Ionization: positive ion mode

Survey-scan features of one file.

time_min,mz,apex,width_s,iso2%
16.31,519.468,2.0e1,6,-
16.32,577.542,4.9e1,4,-
16.32,406.332,4.5e1,6,-
16.32,675.641,4.2e1,4,-
16.32,665.653,3.6e1,4,-
16.32,525.516,3.0e1,3,-
16.32,669.618,2.7e1,7,-
16.32,217.109,2.1e1,5,-
16.32,927.249,1.8e1,4,-
16.32,498.395,1.1e1,4,-
16.33,593.569,5.8e1,9,-
16.33,649.624,4.4e1,4,-
16.33,625.647,2.7e1,4,-
16.33,698.658,2.5e1,8,-
16.33,541.551,2.1e1,4,-
16.33,145.961,1.9e1,4,-
16.33,758.746,1.6e1,6,-
16.33,273.180,1.0e1,3,-
16.34,538.526,6.0e1,3,-
16.34,603.545,4.2e1,5,-
16.34,556.481,3.2e1,4,-
16.34,583.594,3.1e1,4,-
16.34,380.332,2.7e1,6,-
16.34,504.443,1.7e1,3,-
16.34,245.882,1.3e1,4,-
16.34,787.713,1.1e1,6,-
16.34,775.580,1.0e1,4,-
16.35,676.664,4.9e1,5,-
16.35,642.584,4.6e1,6,-
16.35,706.696,4.2e1,7,-
16.35,629.570,3.3e1,5,-
16.35,762.724,1.7e1,5,-
16.35,415.298,1.6e1,6,-
16.35,493.445,1.2e1,4,-
16.35,607.590,6.1e1,8,-
16.35,668.622,4.6e1,5,-
16.35,614.550,4.5e1,3,-
16.35,679.671,3.8e1,9,-
16.35,700.669,3.8e1,3,-
16.35,512.519,3.7e1,4,-
16.35,535.490,3.7e1,6,-
16.35,613.543,3.0e1,5,-
16.35,547.483,2.9e1,2,-
16.35,102.129,2.9e1,20,-
16.35,597.621,2.1e1,4,-
16.36,680.670,5.0e1,9,-
16.36,684.635,3.5e1,9,-
16.36,732.711,2.8e1,6,-
16.36,528.425,2.2e1,4,-
16.36,371.293,1.5e1,4,-
16.36,764.712,1.5e1,3,-
16.36,490.438,1.2e1,3,-
16.37,644.600,5.5e1,12,-
16.37,548.510,5.3e1,19,-
16.37,675.630,4.6e1,6,-
16.37,609.620,4.4e1,5,-
16.37,560.519,4.1e1,4,-
16.37,546.491,3.6e1,3,-
16.37,532.481,2.9e1,9,-
16.37,715.197,2.1e1,5,-
16.37,515.425,1.8e1,4,-
16.38,662.648,5.6e1,4,-
16.38,705.695,2.7e1,2,-
16.38,440.348,2.4e1,8,-
16.38,717.689,1.7e1,6,-
16.38,102.093,1.6e1,3,-
16.39,526.520,3.9e1,5,-
16.39,520.477,3.5e1,4,-
16.39,415.298,1.6e1,6,-
16.40,652.655,5.1e1,8,-
16.40,649.637,4.8e1,5,-
16.40,692.692,4.5e1,6,-
16.40,139.989,3.6e1,12,-
16.40,696.640,3.3e1,7,-
16.40,730.686,2.7e1,4,-
16.40,837.584,2.2e1,3,-
16.40,140.997,2.2e1,8,-
16.40,407.325,2.1e1,5,-
16.40,449.372,1.7e1,3,-
16.41,635.618,5.9e1,19,-
16.41,496.474,3.7e1,7,-
16.41,385.294,3.4e1,4,-
16.41,313.235,3.3e1,10,-
16.41,687.653,2.8e1,3,-
16.41,573.502,2.7e1,10,-
16.41,726.676,2.5e1,7,-
16.41,509.484,2.4e1,8,-
16.41,681.620,2.4e1,4,-
16.41,833.640,1.7e1,5,-
16.41,142.993,1.1e1,7,-
16.41,112.091,1.1e1,4,-
16.41,560.509,4.5e1,7,-
16.41,498.499,2.8e1,9,-
16.41,571.482,2.5e1,3,-
16.41,413.273,2.4e1,4,-
16.41,735.674,2.2e1,7,-
16.41,439.386,9.1e0,4,-
16.42,593.575,6.0e1,16,-
16.42,536.519,5.8e1,3,-
16.42,656.596,4.6e1,6,-
16.42,103.957,3.1e1,22,-
16.42,721.686,2.2e1,4,-
16.42,512.419,1.9e1,5,-
16.42,421.349,1.6e1,5,-
16.43,587.523,3.6e1,9,-
16.43,702.699,3.2e1,2,-
16.43,525.515,2.9e1,6,-
16.43,744.700,2.7e1,4,-
16.43,543.457,1.7e1,4,-
16.44,591.548,5.5e1,4,-
16.44,621.605,5.1e1,3,-
16.44,633.594,5.1e1,4,-
16.44,628.569,4.8e1,7,-
16.44,522.502,4.6e1,13,-
16.44,516.430,1.5e1,4,-
16.45,526.534,3.6e1,3,-
16.45,687.643,3.2e1,4,-
16.45,443.327,2.6e1,4,-
16.45,493.452,2.1e1,6,-
16.45,464.419,1.3e1,4,-
16.46,678.681,5.4e1,7,-
16.46,672.619,4.8e1,9,-
16.46,563.533,3.9e1,4,-
16.46,569.577,3.1e1,4,-
16.46,406.325,4.9e1,8,-
16.46,534.492,4.4e1,20,-
16.46,551.523,4.1e1,19,-
16.46,357.264,3.5e1,5,-
16.46,653.570,3.3e1,4,-
16.46,545.468,2.2e1,4,-
16.46,705.513,2.1e1,4,-
16.46,742.714,1.4e1,4,-
16.47,630.591,5.6e1,4,-
16.47,546.501,3.9e1,4,-
16.47,710.642,2.7e1,4,-
16.47,145.953,1.4e1,9,-
16.47,713.678,1.3e1,4,-
16.48,538.523,5.9e1,7,-
16.48,553.548,4.4e1,5,-
16.48,510.504,3.2e1,4,-
16.48,814.510,2.9e1,4,-
16.48,407.332,2.5e1,5,-
16.48,408.362,1.9e1,4,-
16.49,565.544,6.1e1,16,-
16.49,603.561,4.8e1,5,-
16.49,617.571,4.1e1,4,-
16.49,694.679,4.0e1,10,-
16.49,720.708,3.5e1,3,-
16.49,815.502,1.5e1,2,-
16.49,147.933,9.9e0,4,-
16.50,649.625,4.5e1,5,-
16.50,716.687,3.4e1,5,-
16.50,683.623,2.7e1,6,-
16.50,725.645,1.9e1,4,-
16.51,813.510,4.6e1,6,-
16.51,671.603,3.1e1,9,-
16.51,496.468,3.0e1,4,-
16.51,750.535,2.9e1,4,-
16.51,394.357,1.4e1,4,-
16.51,170.090,1.4e1,2,-
16.52,549.512,3.4e1,3,-
16.52,700.561,3.2e1,3,-
16.52,535.489,3.0e1,2,-
16.52,585.488,2.6e1,6,-
16.52,927.249,2.0e1,7,-
16.52,243.885,1.9e1,6,-
16.52,273.170,1.8e1,5,-
16.52,633.601,5.6e1,5,-
16.52,619.583,5.4e1,16,-
16.52,678.660,4.9e1,5,-
16.52,643.584,3.6e1,10,-
16.52,669.611,3.1e1,9,-
16.52,509.475,2.9e1,12,-
16.52,693.460,2.8e1,5,-
16.52,584.489,2.5e1,4,-
16.52,723.634,2.4e1,4,-
16.52,759.668,2.0e1,7,-
16.52,518.466,1.9e1,3,-
16.52,764.687,1.2e1,5,-
16.53,581.570,5.2e1,8,-
16.53,554.565,5.1e1,3,-
16.53,510.495,4.3e1,6,-
16.53,573.497,3.6e1,7,-
16.53,547.496,3.5e1,6,-
16.53,710.671,3.0e1,5,-
16.53,105.956,1.8e1,9,-
16.53,707.499,1.5e1,3,-
16.54,616.571,5.9e1,11,-
16.54,610.179,5.2e1,11,60
16.54,637.634,4.6e1,4,-
16.54,663.637,4.6e1,7,-
16.54,629.567,3.5e1,9,-
16.54,668.600,3.5e1,5,-
16.54,559.496,3.1e1,4,-
16.54,440.371,2.3e1,6,-
16.54,739.680,1.4e1,4,-
16.54,124.088,1.2e1,4,-
16.55,664.661,6.2e1,9,-
16.55,647.619,4.2e1,7,-
16.55,324.324,2.5e1,3,-
16.55,506.464,2.0e1,6,-
16.56,706.699,3.7e1,3,-
16.56,655.579,3.5e1,5,-
16.56,571.493,2.5e1,4,-
16.57,676.657,6.3e1,25,-
16.57,591.552,5.9e1,8,-
16.57,670.617,3.7e1,11,-
16.57,250.174,1.6e1,4,-
16.57,782.726,1.6e1,5,-
16.57,605.570,6.2e1,22,-
16.57,630.589,6.0e1,14,-
16.57,623.611,5.2e1,6,-
16.57,591.567,4.6e1,6,-
16.57,612.521,4.4e1,4,-
16.57,401.287,4.1e1,4,-
16.57,600.538,3.6e1,4,-
16.57,557.467,2.9e1,2,-
16.57,429.314,2.1e1,3,-
16.57,170.095,1.4e1,7,-
16.58,588.542,5.3e1,17,-
16.58,572.507,4.2e1,3,-
16.58,686.641,3.8e1,5,-
16.59,638.639,5.7e1,5,-
16.59,682.625,4.3e1,5,-
16.59,673.614,3.7e1,8,-
16.59,415.291,3.2e1,4,-
16.59,720.683,2.9e1,4,-
16.60,658.612,5.5e1,12,-
16.60,671.612,3.4e1,7,-
16.61,607.584,6.0e1,5,-
16.61,182.191,5.2e1,21,-
16.61,603.554,4.5e1,8,-
16.61,645.606,4.4e1,7,-
16.61,665.663,3.9e1,10,-
16.61,696.642,3.7e1,6,-
16.61,532.487,3.1e1,8,-
16.61,443.329,2.5e1,6,-
16.61,261.131,1.8e1,5,-
16.61,504.459,1.5e1,6,-
16.62,602.558,6.1e1,22,-
16.62,554.553,5.2e1,5,-
16.62,546.489,5.1e1,4,-
16.62,631.584,4.3e1,10,-
16.62,574.530,4.1e1,10,-
16.62,713.634,2.0e1,4,-
16.62,541.544,1.7e1,5,-
16.63,636.639,6.1e1,4,-
16.63,577.544,4.9e1,11,-
16.63,628.574,4.9e1,3,-
16.63,406.329,4.3e1,5,-
16.63,518.460,2.0e1,5,-
16.63,635.616,5.5e1,8,-
16.63,508.473,4.7e1,9,-
16.63,565.537,3.9e1,3,-
16.63,441.349,3.1e1,7,-
16.63,532.474,3.0e1,5,-
16.63,477.403,1.2e1,3,-
16.64,540.541,5.1e1,10,-
16.64,601.532,5.1e1,16,-
16.64,575.522,4.3e1,8,-
16.64,589.533,4.2e1,7,-
16.64,399.306,3.0e1,16,-
16.64,555.579,2.2e1,4,-
16.64,612.636,2.0e1,5,-
16.64,541.442,1.2e1,4,-
16.65,644.597,5.6e1,12,-
16.65,338.341,5.6e1,21,-
16.65,563.522,5.1e1,22,-
16.65,524.511,4.7e1,7,-
16.65,534.486,3.4e1,4,-
16.65,397.321,3.1e1,5,-
16.65,479.432,1.3e1,3,-
16.65,331.210,9.1e0,5,-
16.66,357.266,3.7e1,5,-
16.66,675.636,3.4e1,4,-
16.66,615.546,3.1e1,4,-
16.66,599.512,2.7e1,5,-
16.67,684.637,3.6e1,7,-
16.67,150.030,2.3e1,3,-
16.67,744.736,2.0e1,7,-
16.68,564.538,6.3e1,4,-
16.68,656.610,4.4e1,4,-
16.68,805.562,4.1e1,4,-
16.68,597.617,2.8e1,3,-
16.68,489.345,2.1e1,8,-
16.68,631.575,4.0e1,4,-
16.68,570.588,2.6e1,7,-
16.68,516.431,2.1e1,4,-
16.69,595.593,5.7e1,22,-
16.69,560.510,4.6e1,11,-
16.69,623.620,4.6e1,5,-
16.69,567.572,4.4e1,4,-
16.69,357.261,4.1e1,6,-
16.69,725.682,1.8e1,3,-
16.69,713.660,1.8e1,4,-
16.70,577.541,4.6e1,7,-
16.70,583.602,3.4e1,5,-
16.70,700.665,3.2e1,4,-
16.70,665.459,2.1e1,3,-
16.70,250.175,1.4e1,3,-
16.71,688.666,5.2e1,2,-
16.71,668.626,4.3e1,6,-
16.71,537.506,4.1e1,8,-
16.71,669.597,3.7e1,3,-
16.71,401.290,3.4e1,4,-
16.71,532.485,3.1e1,6,-
16.71,102.130,2.1e1,5,-
16.71,341.275,1.6e1,5,-
16.72,550.533,5.9e1,12,-
16.72,549.505,3.7e1,9,-
16.72,534.498,3.5e1,13,-
16.72,698.653,2.7e1,4,-
16.72,611.524,2.0e1,4,-
16.72,136.022,1.4e1,7,-
16.73,590.550,5.8e1,4,-
16.73,633.595,4.8e1,5,-
16.73,690.666,4.4e1,5,-
16.73,406.329,3.6e1,6,-
16.73,711.673,2.8e1,4,-
16.73,613.530,2.8e1,6,-
16.73,697.639,2.6e1,5,-
16.74,602.558,5.7e1,6,-
16.74,670.611,3.8e1,3,-
16.74,546.491,3.3e1,5,-
16.74,722.685,3.2e1,4,-
16.74,511.485,1.8e1,4,-
16.74,112.014,1.0e1,3,-
16.74,664.650,6.3e1,8,-
16.74,568.568,5.9e1,2,-
16.74,539.524,3.4e1,9,-
16.74,585.511,3.2e1,3,-
16.74,642.576,3.0e1,6,-
16.75,551.528,3.5e1,3,-
16.75,681.634,3.3e1,4,-
16.75,279.160,2.3e1,7,-
16.75,523.488,2.1e1,4,-
16.75,380.329,2.1e1,4,-
16.76,693.677,4.6e1,4,-
16.76,603.556,4.6e1,4,-
16.76,535.490,4.3e1,11,-
16.76,553.550,3.5e1,4,-
16.76,103.959,2.6e1,4,-
16.76,505.449,1.8e1,5,-
16.77,659.602,4.9e1,11,-
16.77,673.626,4.1e1,3,-
16.77,549.516,3.9e1,11,-
16.77,586.520,3.6e1,7,-
16.77,629.559,3.2e1,3,-
16.77,759.713,1.9e1,6,-
16.78,686.634,4.8e1,4,-
16.78,508.471,3.5e1,3,-
16.78,512.509,3.1e1,8,-
16.78,384.342,1.2e1,6,-
16.79,649.633,5.5e1,14,-
16.79,633.607,5.4e1,3,-
16.79,562.529,5.0e1,3,-
16.79,560.517,4.3e1,10,-
16.79,600.540,3.7e1,7,-
16.79,587.526,3.7e1,12,-
16.79,718.709,3.2e1,4,-
16.79,748.724,3.1e1,4,-
16.79,714.654,3.0e1,6,-
16.79,537.517,2.9e1,2,-
16.79,217.104,2.7e1,25,-
16.79,438.374,1.8e1,3,-
16.79,526.432,1.6e1,5,-
16.79,568.579,5.9e1,3,-
16.79,581.573,5.4e1,14,-
16.79,706.683,4.2e1,4,-
16.79,436.348,3.2e1,3,-
16.79,507.458,2.5e1,5,-
16.80,628.575,5.7e1,6,-
16.80,522.502,5.1e1,3,-
16.80,524.515,5.0e1,8,-
16.80,567.553,4.9e1,9,-
16.80,661.634,3.9e1,4,-
16.80,687.635,3.3e1,4,-
16.80,494.457,2.6e1,3,-
16.80,454.380,1.8e1,6,-
16.81,551.515,3.9e1,3,-
16.81,371.296,3.4e1,4,-
16.81,558.493,3.2e1,7,-
16.81,525.508,2.9e1,5,-
16.81,479.425,2.4e1,4,-
16.81,424.361,1.8e1,3,-
16.81,464.415,1.3e1,6,-
16.82,591.556,5.3e1,14,-
16.82,655.592,3.2e1,17,-
16.82,776.726,1.8e1,6,-
16.82,500.510,1.8e1,5,-
16.82,543.448,1.5e1,3,-
16.83,406.322,5.5e1,5,-
16.83,665.667,3.7e1,4,-
16.83,560.502,3.7e1,4,-
16.83,584.499,2.8e1,4,-
16.83,683.626,2.7e1,3,-
16.83,506.468,2.2e1,6,-
16.83,468.418,2.0e1,7,-
16.83,452.398,1.7e1,5,-
16.84,663.651,4.0e1,4,-
